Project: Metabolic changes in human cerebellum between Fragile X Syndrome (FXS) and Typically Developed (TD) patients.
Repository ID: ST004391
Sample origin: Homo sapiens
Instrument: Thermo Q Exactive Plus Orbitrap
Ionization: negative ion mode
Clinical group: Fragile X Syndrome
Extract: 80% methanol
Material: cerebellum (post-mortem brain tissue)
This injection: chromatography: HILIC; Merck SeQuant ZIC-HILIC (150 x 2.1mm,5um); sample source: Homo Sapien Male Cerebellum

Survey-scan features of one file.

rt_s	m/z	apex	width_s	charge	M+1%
171	173.046	8.0e4	12	-	-
171	95.024	7.8e4	15	-	-
171	111.055	7.8e4	13	-	-
171	225.089	7.4e4	3	-	-
171	149.046	7.3e4	6	-	-
171	160.051	7.1e4	10	-	-
171	108.019	7.1e4	13	-	-
171	165.077	6.8e4	6	-	-
171	216.089	6.8e4	10	-	-
171	161.046	6.7e4	6	-	-
171	164.046	6.5e4	6	-	-
171	116.024	6.2e4	6	-	-
171	161.082	6.1e4	6	-	-
171	119.024	5.4e4	4	-	-
171	97.039	5.3e4	13	-	-
171	201.077	5.0e4	13	-	-
171	96.055	4.8e4	12	-	-
171	133.040	4.8e4	10	-	-
171	237.090	4.7e4	3	-	-
171	164.082	4.5e4	18	-	-
171	187.097	3.9e4	63	-	-
171	119.060	3.9e4	9	-	-
171	162.078	3.9e4	9	-	-
171	228.089	3.8e4	4	-	-
171	243.100	3.7e4	4	-	-
171	230.105	3.4e4	6	-	-
171	127.050	3.4e4	16	-	-
171	97.028	2.8e4	22	-	-
171	224.094	2.8e4	3	-	-
171	124.039	2.3e4	13	-	-
172	134.071	4.5e4	20	-	-
172	99.044	2.3e4	23	-	-
174	132.899	2.9e4	61	-	-
175	131.070	5.7e4	42	-	-
175	204.124	3.2e4	16	-	-
177	186.078	2.1e5	6	-	-
177	121.051	1.6e5	6	-	-
177	189.078	1.2e5	6	-	-
177	173.082	1.0e5	13	-	-
177	213.089	8.8e4	6	-	-
